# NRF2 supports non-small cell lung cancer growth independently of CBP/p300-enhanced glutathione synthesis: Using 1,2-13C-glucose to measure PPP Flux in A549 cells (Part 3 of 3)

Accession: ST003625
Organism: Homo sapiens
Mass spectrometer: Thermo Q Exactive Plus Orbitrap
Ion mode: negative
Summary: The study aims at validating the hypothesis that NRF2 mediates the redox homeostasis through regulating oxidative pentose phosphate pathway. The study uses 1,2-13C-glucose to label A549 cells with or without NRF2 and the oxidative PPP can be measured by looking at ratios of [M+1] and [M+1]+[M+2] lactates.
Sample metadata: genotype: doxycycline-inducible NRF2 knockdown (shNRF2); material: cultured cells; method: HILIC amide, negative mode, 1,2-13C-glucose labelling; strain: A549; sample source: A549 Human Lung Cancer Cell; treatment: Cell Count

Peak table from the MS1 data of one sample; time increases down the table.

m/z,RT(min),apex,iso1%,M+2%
180.826,1.44,6.0e5,-,-
168.998,1.46,7.4e5,-,-
313.696,1.46,4.4e5,-,-
61.017,1.48,5.1e6,-,-
61.987,1.49,2.6e6,-,-
622.308,1.49,5.0e5,33,106
155.001,1.49,1.8e6,3,-
146.907,1.50,6.1e5,-,-
214.144,1.50,3.3e6,13,-
134.894,1.50,7.5e5,-,-
65.013,1.51,2.2e6,-,-
116.933,1.52,4.8e6,-,-
434.251,1.52,2.1e6,21,4
99.044,1.52,5.0e5,-,-
471.180,1.52,4.4e5,33,-
146.907,1.53,7.0e5,-,-
122.975,1.54,1.2e6,-,-
407.232,1.54,3.5e5,24,-
61.987,1.56,4.3e6,-,-
123.901,1.56,1.3e6,-,-
127.000,1.56,9.7e5,-,-
122.975,1.57,1.5e6,-,-
307.112,1.57,3.7e5,20,-
543.385,1.57,7.0e5,-,-
112.984,1.57,6.1e5,-,-
605.377,1.57,4.4e5,-,-
385.271,1.57,3.8e5,26,-
166.050,1.58,3.0e6,9,-
89.940,1.58,3.4e5,-,-
116.933,1.59,4.7e6,-,-
123.901,1.59,1.9e6,-,-
127.000,1.59,1.0e6,-,-
111.019,1.59,8.4e5,-,-
156.040,1.59,3.6e5,-,-
542.381,1.60,2.1e6,-,-
358.243,1.60,4.2e5,-,-
122.975,1.60,1.4e6,-,-
172.957,1.60,5.5e5,-,-
146.965,1.62,1.3e6,-,-
87.007,1.62,1.2e6,-,-
420.235,1.62,4.5e5,-,-
115.014,1.63,1.1e6,-,-
123.901,1.64,1.9e6,-,-
357.240,1.64,1.9e6,-,-
87.044,1.64,9.1e5,-,-
89.014,1.65,3.5e6,-,-
125.899,1.65,8.1e5,-,-
131.034,1.65,5.5e5,-,-
157.050,1.65,4.3e5,-,-
65.013,1.66,2.1e6,-,-
89.014,1.67,5.1e6,6,-
123.901,1.67,1.9e6,-,-
84.008,1.68,6.0e5,-,-
181.014,1.68,1.1e6,-,-
90.045,1.68,3.6e5,-,-
61.987,1.69,4.7e6,-,-
146.907,1.69,9.0e5,-,-
174.996,1.69,5.4e5,-,-
137.986,1.69,5.2e5,-,-
148.906,1.69,5.1e5,-,-
528.366,1.69,4.8e5,-,-
212.834,1.69,4.3e5,-,-
204.115,1.70,3.9e5,-,-
122.975,1.71,1.3e6,-,-
101.023,1.71,3.6e5,-,-
146.965,1.72,1.9e6,-,-
202.108,1.72,6.7e5,18,-
122.975,1.73,1.2e6,-,-
148.906,1.73,4.2e5,-,-
123.901,1.74,1.9e6,-,-
221.045,1.74,5.6e5,-,-
89.990,1.76,4.0e5,-,-
192.066,1.76,1.5e6,-,-
171.065,1.76,4.3e5,-,-
125.899,1.77,6.9e5,-,-
65.013,1.77,2.4e6,-,-
179.958,1.77,5.8e5,-,-
89.990,1.77,4.1e5,-,-
82.953,1.78,7.6e5,-,-
176.038,1.79,1.0e6,-,-
168.066,1.79,8.2e5,14,-
89.990,1.79,3.9e5,-,-
200.016,1.81,8.3e5,-,-
132.867,1.81,5.4e5,-,-
122.975,1.82,1.4e6,-,-
123.901,1.82,1.6e6,-,-
203.056,1.82,4.8e5,-,-
201.076,1.83,4.0e5,-,-
248.985,1.84,4.8e5,-,-
114.933,1.85,5.6e5,-,-
134.894,1.85,1.7e6,-,-
117.927,1.85,1.1e6,-,-
165.018,1.85,8.8e5,-,-
401.078,1.85,6.7e5,-,-
136.891,1.85,4.9e5,-,-
203.026,1.86,2.3e6,-,-
194.905,1.86,1.0e6,-,-
172.021,1.86,7.5e5,-,-
207.988,1.86,4.6e5,-,-
65.013,1.86,3.1e6,-,-
116.933,1.87,4.6e6,-,-
158.938,1.88,5.6e5,-,-
123.901,1.89,1.9e6,-,-
88.011,1.89,6.3e5,-,-
99.008,1.89,5.3e5,-,-
202.023,1.89,6.6e5,-,-
79.956,1.89,4.4e5,-,-
458.167,1.90,4.7e5,27,-
148.905,1.90,3.4e5,-,-
125.899,1.91,7.7e5,-,-
73.028,1.91,7.1e5,-,-
79.956,1.92,4.9e5,-,-
421.239,1.92,1.6e6,-,-
125.899,1.92,7.1e5,-,-
591.361,1.92,5.4e5,-,-
457.165,1.93,1.4e6,-,-
481.223,1.93,3.8e5,-,-
470.248,1.94,6.5e5,23,-
98.023,1.95,8.3e5,-,-
148.906,1.95,4.2e5,-,-
158.081,1.96,4.2e5,-,-
123.901,1.96,2.3e6,-,-
92.022,1.96,4.3e5,-,-
454.231,1.97,4.7e6,-,-
359.246,1.97,1.4e6,-,-
122.975,1.97,1.4e6,-,-
159.938,1.97,9.0e5,-,-
79.956,1.97,5.8e5,-,-
161.935,1.97,5.1e5,-,-
125.899,1.98,8.8e5,-,-
116.927,1.98,2.0e6,-,-
277.110,1.98,4.2e5,-,-
160.935,1.99,3.6e6,-,-
624.354,1.99,1.2e6,42,-
455.235,1.99,5.2e5,-,-
137.035,2.00,2.5e6,-,-
195.078,2.00,4.7e5,-,-
148.906,2.00,3.6e5,-,-
123.901,2.00,2.3e6,-,-
455.223,2.00,7.4e5,-,-
441.201,2.00,4.3e5,-,-
282.102,2.00,3.5e5,-,-
116.927,2.01,1.7e6,-,-
79.956,2.01,5.7e5,-,-
137.035,2.02,4.2e6,-,-
61.017,2.03,5.2e6,-,-
93.045,2.03,9.0e5,-,-
148.906,2.03,3.6e5,-,-
105.016,2.04,5.1e5,-,-
141.016,2.05,4.8e6,-,-
214.832,2.05,5.2e5,-,-
415.198,2.06,5.1e5,26,33
117.055,2.07,1.4e6,6,-
189.076,2.07,4.9e5,-,-
136.891,2.07,3.5e6,-,-
132.867,2.07,2.0e6,-,-
125.096,2.08,2.2e6,-,-
223.798,2.08,4.9e5,-,-
144.044,2.08,8.1e5,-,-
401.078,2.08,5.5e5,-,-
212.950,2.08,4.6e5,-,-
268.801,2.08,4.4e5,-,-
357.263,2.08,3.5e5,-,-
564.342,2.09,2.0e6,37,32
122.975,2.09,1.4e6,-,-
194.905,2.09,1.1e6,-,-
112.954,2.09,4.0e5,-,-
242.140,2.09,3.4e5,-,-
339.229,2.09,1.1e6,26,-
154.936,2.09,8.0e5,-,-
444.254,2.09,5.0e5,23,-
224.068,2.10,8.3e5,18,-
168.024,2.10,7.5e5,-,-
174.963,2.10,5.4e5,-,-
258.055,2.10,4.0e6,16,9
152.939,2.10,2.5e6,-,-
296.029,2.10,4.2e5,-,-
294.032,2.11,1.1e6,-,-
187.110,2.11,6.3e5,-,-
79.956,2.11,7.5e5,-,-
125.899,2.12,2.4e6,-,-
128.009,2.12,1.1e6,-,-
169.833,2.12,1.8e6,-,-
135.894,2.12,1.6e6,-,-
268.117,2.13,4.3e5,-,-
61.017,2.14,4.0e6,-,-
373.234,2.14,5.7e5,-,-
244.072,2.14,4.1e5,-,-
155.865,2.14,3.6e5,-,-
142.123,2.14,1.4e6,-,-
153.868,2.14,5.5e5,-,-
168.102,2.14,5.7e5,-,-
136.891,2.15,4.5e6,-,-
187.110,2.15,1.7e6,-,-
96.975,2.15,1.2e6,-,-
201.026,2.15,5.8e5,-,-
96.921,2.15,1.4e6,-,-
127.896,2.15,9.9e5,-,-
350.867,2.15,7.9e5,-,-
137.891,2.15,5.3e5,-,-
